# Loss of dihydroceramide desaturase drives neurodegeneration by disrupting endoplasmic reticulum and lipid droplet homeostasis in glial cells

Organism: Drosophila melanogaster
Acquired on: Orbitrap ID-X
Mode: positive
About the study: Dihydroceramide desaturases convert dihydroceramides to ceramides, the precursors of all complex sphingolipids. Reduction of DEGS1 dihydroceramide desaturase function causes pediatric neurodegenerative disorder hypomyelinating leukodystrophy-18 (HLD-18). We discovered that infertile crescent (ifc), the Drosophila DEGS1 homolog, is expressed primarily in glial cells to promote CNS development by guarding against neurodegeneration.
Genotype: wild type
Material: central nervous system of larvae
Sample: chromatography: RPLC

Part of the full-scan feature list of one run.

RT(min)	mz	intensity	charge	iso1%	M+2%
1.34	654.716	2.0e5	-	-	-
1.34	530.767	1.9e5	-	-	-
1.34	662.748	1.9e5	-	-	-
1.35	226.951	4.3e6	1	4	1
1.35	420.885	1.3e6	1	7	33
1.35	430.914	1.1e6	1	7	-
1.35	219.083	1.0e6	1	6	-
1.35	488.872	8.9e5	1	7	29
1.35	362.926	8.1e5	1	6	-
1.35	546.831	6.8e5	1	7	53
1.35	556.860	6.4e5	1	10	30
1.35	498.901	5.9e5	1	9	-
1.35	478.844	5.8e5	1	11	81
1.35	614.819	4.8e5	1	9	65
1.35	624.847	4.7e5	-	-	-
1.35	322.887	3.7e5	-	-	-
1.35	254.899	3.6e5	-	-	-
1.35	682.806	3.3e5	-	-	-
1.35	692.835	2.9e5	1	12	35
1.35	750.793	2.1e5	-	-	-
1.35	684.803	1.9e5	-	-	-
1.35	740.765	1.9e5	-	-	-
1.35	574.779	1.9e5	-	-	-
1.35	448.833	1.9e5	-	-	-
1.35	566.889	4.6e5	-	-	-
1.35	634.876	2.5e5	-	-	-
1.37	272.186	8.8e5	1	17	-
1.37	569.314	2.4e5	1	31	-
1.37	525.288	3.1e5	1	26	-
1.38	481.262	3.3e5	1	21	-
1.38	437.236	2.8e5	1	21	-
1.39	316.212	4.0e6	1	18	1
1.39	349.183	8.0e5	1	15	-
1.39	393.210	3.2e5	1	15	-
1.39	476.307	2.5e5	1	24	-
1.39	520.333	2.5e5	1	26	-
1.39	432.280	2.1e5	1	23	-
1.39	564.359	2.1e5	1	27	-
1.39	242.925	2.1e5	-	-	-
1.39	217.105	1.4e7	1	9	1
1.39	261.131	1.1e7	1	11	1
1.39	305.157	3.1e6	1	13	2
1.39	365.157	4.8e5	1	17	-
1.39	283.175	4.1e5	1	12	-
1.39	300.202	2.2e5	1	14	-
1.39	453.210	2.2e5	1	24	-
1.39	497.236	2.1e5	1	20	-
1.39	409.183	2.1e5	-	-	-
1.39	541.262	2.1e5	-	-	-
1.39	344.228	2.0e5	1	11	-
1.40	239.149	1.3e6	1	12	-
1.43	233.079	3.0e6	1	9	8
1.43	277.105	2.8e6	1	10	6
1.43	321.131	1.0e6	1	11	8
1.46	384.772	1.9e5	2	45	-
1.51	231.099	4.5e5	1	9	7
1.51	330.228	4.5e5	1	17	2
1.51	289.162	3.5e5	1	13	-
1.51	391.780	2.8e5	2	46	-
1.51	305.136	2.7e5	1	11	7
1.51	228.232	2.4e5	-	-	-
1.52	215.125	2.1e6	1	10	1
1.53	599.390	1.0e6	1	35	7
1.56	526.361	3.7e5	2	64	-
1.60	223.090	2.2e5	1	12	4
1.62	613.406	3.4e5	1	35	8
1.63	273.167	9.4e5	1	13	1
1.63	334.238	2.7e5	1	19	-
1.63	251.185	2.0e5	1	12	-
1.66	441.788	1.1e6	2	54	-
1.66	882.568	5.4e5	1	52	15
1.66	533.369	2.3e5	2	63	-
1.67	220.935	3.9e5	-	-	-
1.69	430.244	2.3e6	1	23	3
1.69	331.209	2.9e5	1	17	-
1.72	418.881	4.3e5	-	-	-
1.73	440.863	3.0e5	1	3	3
1.88	471.073	7.5e5	1	22	47
1.89	205.079	3.0e6	1	0	5
1.89	206.083	3.6e5	-	-	-
1.89	308.028	2.3e5	1	13	42
2.00	713.422	3.9e5	1	41	10
2.00	583.377	3.6e5	2	67	-
2.05	219.095	1.9e5	1	13	5
2.16	502.316	3.1e6	1	33	6
2.16	488.301	1.3e6	1	29	5
2.16	432.238	1.1e6	1	26	3
2.16	516.332	1.0e6	1	33	5
2.16	459.249	2.8e5	1	32	-
2.16	346.222	2.1e5	1	18	-
2.17	415.212	5.7e6	1	27	4
2.17	460.269	1.1e7	1	29	5
2.17	458.254	2.9e5	1	22	32
2.18	270.316	2.6e5	1	22	-
2.26	551.298	2.8e5	1	27	5
2.28	595.324	7.4e5	1	31	6
2.28	612.351	2.0e5	1	31	6
2.29	639.350	8.1e5	1	33	7
2.29	656.377	7.9e5	1	34	8
2.30	700.403	1.1e6	1	37	9
2.30	744.429	1.0e6	1	38	9
2.30	788.456	5.5e5	1	43	11
2.30	683.377	4.8e5	1	35	8
2.30	832.482	2.4e5	1	39	11
2.30	727.403	2.3e5	1	36	11
2.30	684.408	2.2e5	1	36	8
2.38	460.269	8.0e5	1	29	5
2.43	304.300	6.2e5	1	22	2
2.60	498.804	2.1e5	1	20	-
2.82	298.347	4.2e5	1	20	2
2.89	478.322	4.3e5	1	37	6
3.08	398.327	2.5e5	1	27	3
3.11	928.620	3.2e5	1	52	15
3.17	884.594	6.6e5	1	49	15
3.17	590.390	2.5e5	1	31	7
3.20	840.568	1.4e6	1	46	13
3.20	546.364	3.4e5	1	30	6
3.23	530.369	2.7e5	1	29	5
3.23	502.338	2.5e5	1	28	4
3.24	796.542	2.3e6	1	45	12
3.24	824.573	2.6e5	1	45	14
3.27	486.343	4.0e5	1	27	5
3.27	752.515	4.1e6	1	43	11
3.27	780.547	5.3e5	1	40	11
3.30	442.316	3.1e5	1	26	4
3.32	708.489	5.5e6	1	40	10
3.32	736.521	6.8e5	1	40	10
3.35	332.331	4.0e5	1	26	3
3.39	572.863	6.4e5	-	-	-
3.39	726.845	3.6e5	-	-	-
3.39	770.809	2.5e5	-	-	-
3.39	748.827	3.4e5	-	-	-
3.40	664.463	9.8e6	1	39	9
3.40	692.494	1.4e6	1	41	9
3.40	685.392	2.9e5	1	38	6
3.40	669.418	2.7e5	1	39	6
3.42	620.437	1.0e7	1	36	8
3.42	641.366	3.0e5	1	37	5
3.45	352.935	1.5e6	-	-	-
3.45	648.468	1.4e6	1	38	8
3.45	550.881	7.2e5	1	4	6
3.45	374.917	6.3e5	1	4	-
3.45	396.899	6.0e5	-	-	-
3.45	594.845	4.0e5	-	-	-
3.45	528.899	3.4e5	-	-	-
3.45	625.392	2.7e5	1	47	10
3.45	924.791	2.0e5	-	-	-
3.49	576.411	1.5e7	1	34	7
3.49	604.442	2.9e6	1	34	8
3.49	597.340	3.9e5	1	35	7
3.49	581.366	3.8e5	1	32	7
3.55	532.384	1.4e7	1	31	6
3.55	560.416	4.4e6	1	34	7
3.55	537.340	4.7e5	1	30	6
3.55	553.314	3.7e5	1	28	6
3.55	515.358	2.8e5	1	29	-
3.62	488.358	1.1e7	1	29	5
3.62	516.389	7.3e6	1	30	5
3.62	493.314	9.2e5	1	29	5
3.62	471.332	5.7e5	1	26	4
3.62	558.436	3.2e5	1	40	9
3.62	509.288	2.9e5	1	30	7
3.62	581.811	2.9e5	-	-	-
3.66	472.363	9.3e6	1	28	5
3.66	427.306	1.1e6	1	27	5
3.67	444.332	7.3e6	1	26	4
3.67	449.287	5.4e5	1	27	3
3.67	514.410	4.1e5	1	30	5
3.67	500.395	2.2e5	1	29	6
3.71	400.306	2.1e6	1	22	-
3.71	456.368	2.5e5	-	-	-
3.72	383.279	6.6e5	1	25	3
3.72	470.384	4.8e5	1	30	-
3.73	428.337	5.0e6	1	27	4
3.73	405.261	2.6e5	1	22	3
3.73	418.353	2.4e5	1	23	-
3.74	355.284	1.9e5	1	19	-
3.77	356.280	3.4e5	1	21	3
3.77	384.311	5.6e5	1	26	3
3.84	704.863	2.0e5	-	-	-
3.90	284.331	5.7e5	-	-	-
3.90	326.378	1.9e5	1	21	3
4.83	225.207	1.9e5	1	13	-
5.62	358.368	2.4e6	1	23	2
5.79	312.363	5.2e5	1	21	3
6.02	576.332	4.2e5	1	40	8
6.02	531.274	2.7e5	1	35	7
6.03	618.379	8.8e5	1	43	9
6.03	632.395	3.2e5	1	44	10
6.03	604.363	2.5e5	1	43	10
6.92	738.426	1.6e6	1	48	11
6.93	682.363	3.2e6	1	37	9
6.93	654.332	3.1e6	1	34	7
6.93	724.410	1.8e6	1	41	10
6.93	637.306	1.3e6	1	36	7
6.93	710.395	3.4e5	1	39	11
7.53	354.337	2.4e5	1	25	-
7.53	336.326	2.1e5	1	25	-
7.58	714.605	3.1e5	1	48	13
7.58	732.616	2.8e5	1	41	12
7.72	440.410	2.5e6	1	30	4
8.36	582.207	2.1e5	1	41	28
8.37	554.176	2.7e5	1	42	25
8.37	371.101	2.0e5	1	19	16
9.98	788.678	4.6e5	-	-	-
9.99	771.671	2.8e5	1	27	5
10.03	739.606	8.7e5	1	45	11
10.03	765.602	5.4e5	1	49	13
10.03	381.298	2.6e6	1	24	3
10.03	747.592	1.4e6	1	44	12
10.03	742.636	5.5e5	1	48	11
10.03	769.647	4.8e5	1	36	-
10.03	341.305	4.5e5	1	25	3
10.03	760.647	4.3e5	1	47	14
10.03	573.226	3.8e5	-	-	-
10.03	443.268	3.7e5	1	22	-
10.03	746.595	3.3e5	-	-	-
10.03	801.576	2.4e5	1	49	-
10.04	359.316	3.6e5	1	24	3
10.04	566.846	2.8e5	1	4	4
10.04	390.882	2.6e5	-	-	-
10.05	931.534	1.9e5	-	-	-
10.10	789.682	2.2e5	1	26	6
10.11	770.668	5.9e5	-	-	-
10.65	468.441	9.3e5	1	33	5
10.68	628.195	5.6e5	1	52	32
10.68	656.226	2.3e5	1	58	33
11.01	225.207	2.0e5	-	-	-
11.36	780.481	2.5e5	1	45	12
11.92	708.415	1.5e6	1	41	9
11.92	666.369	1.1e6	1	37	8
11.92	621.311	2.5e5	1	36	8
11.92	694.400	2.0e5	1	44	9
11.93	722.431	1.2e6	1	43	11
11.93	638.337	3.0e5	1	41	8
11.93	848.529	2.4e5	1	44	15
12.02	540.426	6.1e5	1	36	7
12.52	782.497	3.6e5	1	49	12
12.64	730.245	2.4e5	1	60	-
12.65	702.213	6.3e5	1	62	40
12.69	242.917	2.1e5	-	-	-
12.74	440.863	2.3e5	-	-	-
13.04	934.640	3.4e5	1	65	21
13.04	850.544	3.4e5	1	47	14
13.04	962.671	2.7e5	1	66	22
13.07	631.481	4.8e5	1	39	9
13.16	728.522	4.1e5	1	43	-
13.23	758.497	2.0e5	1	44	11
13.32	850.544	6.2e5	1	53	13
13.43	754.538	2.1e6	1	47	12
13.54	859.533	1.9e5	1	50	14
13.55	876.559	9.9e5	1	48	14
13.55	881.515	2.4e5	1	49	13
13.57	686.475	4.0e5	1	42	11
13.72	806.494	2.3e5	1	43	14
13.73	784.512	1.4e6	1	47	12
13.79	633.497	2.9e6	1	38	8
13.79	780.554	1.1e6	1	49	14
13.81	655.479	3.7e5	1	43	9
13.85	712.491	1.5e6	1	42	10
13.85	704.522	2.2e6	1	43	9
13.88	604.497	2.8e5	1	38	7
13.89	517.392	4.1e5	1	31	5
13.89	562.450	2.5e5	1	35	7
13.89	618.513	1.9e5	1	41	7
13.97	826.544	2.1e5	1	46	12
14.11	928.484	1.9e5	1	48	16
14.11	730.538	1.0e7	1	45	12
14.11	752.520	5.8e5	1	46	11
14.14	734.497	2.0e5	1	53	13
14.17	603.429	5.7e5	1	38	7
14.17	704.549	3.4e5	1	45	9
14.18	648.487	8.8e5	1	39	7
14.18	690.534	5.8e5	1	45	8
14.18	625.411	2.0e5	1	37	7
14.20	738.507	1.1e6	1	44	11
14.24	805.264	2.2e5	1	71	-
14.25	803.243	2.3e5	1	64	52
14.26	776.232	7.2e5	1	66	49
14.26	804.264	3.2e5	-	-	-
14.28	203.085	1.1e6	1	19	-
14.28	662.476	7.9e5	1	38	-
14.28	203.081	6.5e5	-	-	-
14.30	852.559	1.2e6	1	47	13
14.30	568.457	6.4e5	1	35	7
14.30	857.515	3.6e5	1	44	14
14.30	575.503	3.1e5	1	40	9
14.30	880.591	2.2e5	1	53	16
14.31	835.533	3.1e5	1	48	15
14.38	760.512	1.4e6	1	46	-
14.40	782.494	2.5e5	1	45	-
14.45	954.499	2.1e5	-	-	-
14.47	778.535	8.0e5	1	49	13
14.48	756.553	1.4e7	1	47	13
14.50	737.604	1.9e5	1	45	-
14.52	688.491	2.8e6	1	41	9
14.52	878.575	1.5e6	1	48	15
14.52	601.519	2.9e5	1	41	12
14.52	861.548	2.8e5	1	57	17
14.52	906.606	2.6e5	-	-	-
14.53	883.530	3.6e5	1	51	16
14.53	710.473	3.1e5	1	42	12
14.60	546.491	1.9e5	1	30	-
14.60	459.387	2.5e5	1	32	-
14.65	718.538	2.1e5	-	-	-
14.67	576.451	8.6e5	-	-	-
14.67	555.396	5.8e5	1	16	-
14.67	576.492	2.8e5	-	-	-
14.67	532.387	2.2e5	-	-	-
14.67	615.360	1.9e5	-	-	-
14.67	1106.865	6.6e6	-	-	-
14.68	1108.870	1.9e6	1	33	-
14.68	590.481	8.0e5	1	33	-
14.68	606.504	4.6e5	-	-	-
14.68	588.465	3.7e5	-	-	-
14.68	1087.794	2.5e5	-	-	-
14.69	1099.763	4.8e5	1	59	35
14.70	531.408	1.7e8	1	33	6
14.70	576.465	6.9e7	1	36	6
14.70	618.512	6.1e7	1	38	7
14.70	632.528	4.9e7	1	40	7
14.70	1061.807	1.1e7	1	64	25
14.70	553.390	1.1e7	1	33	4
14.70	1083.789	8.7e6	1	69	26
14.70	604.497	8.3e6	1	39	3
14.70	575.445	5.0e6	-	-	-
14.70	1107.868	4.9e6	-	-	-
14.70	786.528	3.4e6	1	50	14
14.70	589.461	2.3e6	1	33	5
14.70	1078.834	1.9e6	1	83	29
14.70	569.364	1.3e6	1	34	8
14.70	646.544	7.1e5	1	39	-
14.70	751.335	2.9e5	1	45	-
14.70	513.397	2.7e5	1	29	-
14.70	1110.870	2.4e5	-	-	-
14.70	577.441	2.2e5	-	-	-
14.70	759.563	2.1e5	-	-	-
14.70	562.450	1.9e5	-	-	-
14.70	345.209	3.0e5	-	-	-
14.70	1105.845	1.9e5	-	-	-
14.71	808.510	3.8e5	1	49	17
14.71	638.367	2.2e5	1	44	-
14.78	764.543	2.3e5	1	65	-
14.80	782.569	4.4e6	1	49	14
14.80	564.429	2.8e6	1	32	6
14.80	659.512	2.0e6	1	39	9
14.80	569.385	8.7e5	-	-	-
14.80	878.575	6.8e5	1	51	-
14.80	547.403	2.9e5	1	33	3
14.80	585.359	1.8e5	1	37	12
14.81	681.494	2.8e5	1	40	10
14.82	592.461	4.4e6	1	38	6
14.82	634.507	6.9e5	1	40	3
14.82	648.523	3.4e5	1	40	-
14.82	570.388	2.8e5	-	-	-
14.82	591.440	2.1e5	-	-	-
14.85	744.554	2.6e5	-	-	-
14.87	714.507	5.0e6	1	44	11
14.87	736.489	6.1e5	1	46	-
14.87	758.471	2.2e5	1	47	9
14.91	804.551	2.5e5	1	45	14
14.98	242.917	1.9e5	-	-	-
15.00	786.528	8.1e5	1	48	13
15.03	220.935	2.2e5	-	-	-
15.10	706.538	7.7e5	1	45	10
15.10	737.492	7.3e5	-	-	-
15.10	912.452	3.0e5	-	-	-
15.10	573.488	2.8e5	1	38	7
15.10	717.516	2.3e5	1	17	-
15.10	934.434	2.0e5	-	-	-
15.11	815.627	1.9e5	1	53	16
15.12	714.507	1.3e7	1	45	11
15.12	1428.005	2.5e5	1	94	40
15.12	801.612	2.2e5	1	44	14
15.12	736.489	1.6e6	-	-	-
15.12	758.471	5.3e5	1	44	-
15.12	738.495	1.8e5	-	-	-
15.16	770.569	2.0e5	1	47	15
15.27	768.577	5.9e5	1	47	11
15.27	782.593	2.0e5	1	57	17
15.27	726.530	5.8e5	1	48	13
15.27	698.499	3.7e5	1	47	14
15.31	740.522	5.2e6	1	46	12
15.31	762.504	6.9e5	1	52	11
15.31	784.486	2.1e5	1	53	16
15.33	854.575	2.7e5	-	-	-
15.35	732.553	2.5e7	1	45	11
15.35	754.535	1.7e6	1	43	8
15.35	839.513	3.2e5	-	-	-
15.35	790.607	3.1e5	1	47	-
15.35	930.499	2.9e5	1	48	15
15.35	776.591	2.5e5	-	-	-
15.36	952.481	1.9e5	1	45	-
15.36	680.546	2.1e5	1	48	12
15.44	545.423	3.9e5	1	36	7
15.44	590.481	3.5e5	1	37	8
15.45	632.528	3.7e5	1	36	9
15.45	520.509	2.7e5	1	41	-
15.45	859.474	2.2e5	1	45	12
15.45	661.528	8.3e6	1	41	9
